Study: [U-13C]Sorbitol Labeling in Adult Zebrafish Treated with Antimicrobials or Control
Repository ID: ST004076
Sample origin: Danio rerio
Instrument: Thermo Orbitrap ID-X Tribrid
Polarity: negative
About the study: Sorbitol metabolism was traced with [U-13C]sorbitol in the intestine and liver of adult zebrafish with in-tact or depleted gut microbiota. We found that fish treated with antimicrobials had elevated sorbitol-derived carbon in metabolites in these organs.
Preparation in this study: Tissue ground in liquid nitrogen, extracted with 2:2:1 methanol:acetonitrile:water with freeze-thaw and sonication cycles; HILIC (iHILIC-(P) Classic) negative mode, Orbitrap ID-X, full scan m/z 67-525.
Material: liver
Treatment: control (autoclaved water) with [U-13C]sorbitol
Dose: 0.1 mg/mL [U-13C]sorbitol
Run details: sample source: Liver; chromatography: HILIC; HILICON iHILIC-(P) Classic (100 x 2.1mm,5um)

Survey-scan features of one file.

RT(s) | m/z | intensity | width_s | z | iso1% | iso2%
258 | 187.025 | 1.6e4 | 8 | 1 | 8 | -
258 | 254.022 | 6.0e3 | 15 | - | - | -
258 | 142.998 | 4.5e3 | 13 | - | - | -
258 | 87.009 | 4.2e3 | 11 | - | - | -
259 | 161.913 | 1.5e4 | 9 | - | - | -
259 | 231.943 | 1.6e4 | 13 | - | - | -
259 | 162.940 | 8.4e3 | 12 | - | - | -
259 | 200.052 | 3.9e3 | 8 | - | - | -
259 | 243.899 | 3.4e3 | 11 | - | - | -
260 | 209.949 | 3.5e4 | 9 | - | - | -
260 | 143.991 | 1.2e4 | 13 | - | - | -
260 | 225.926 | 8.5e3 | 11 | - | - | -
260 | 211.946 | 3.8e3 | 8 | - | - | -
261 | 124.984 | 7.6e4 | 9 | - | - | -
261 | 273.076 | 5.8e3 | 13 | - | - | -
261 | 316.921 | 5.4e3 | 13 | - | - | -
261 | 99.020 | 3.7e3 | 6 | - | - | -
261 | 151.043 | 5.6e3 | 12 | - | - | -
261 | 147.030 | 3.3e3 | 8 | - | - | -
262 | 143.035 | 5.7e3 | 59 | - | - | -
263 | 328.122 | 3.9e3 | 8 | - | - | -
263 | 119.037 | 1.8e4 | 12 | 1 | 5 | -
263 | 254.025 | 4.1e3 | 8 | - | - | -
264 | 99.009 | 2.0e4 | 2 | - | - | -
265 | 254.024 | 5.8e3 | 19 | - | - | -
265 | 221.030 | 3.5e3 | 15 | - | - | -
266 | 254.008 | 3.7e3 | 8 | - | - | -
267 | 166.018 | 1.7e4 | 2 | - | - | -
267 | 147.030 | 4.3e3 | 8 | - | - | -
267 | 256.021 | 3.5e3 | 6 | 1 | 18 | -
267 | 151.043 | 4.6e3 | 19 | - | - | -
268 | 128.036 | 3.1e3 | 4 | - | - | -
269 | 254.010 | 3.6e3 | 4 | - | - | -
270 | 104.043 | 8.5e4 | 10 | 1 | 1 | -
270 | 99.009 | 2.6e4 | 7 | - | - | -
270 | 185.044 | 4.2e3 | 6 | - | - | -
271 | 254.051 | 3.4e3 | 4 | - | - | -
272 | 166.018 | 6.7e4 | 8 | 1 | 2 | -
272 | 119.947 | 3.8e3 | 10 | - | - | -
272 | 99.009 | 3.7e4 | 3 | - | - | -
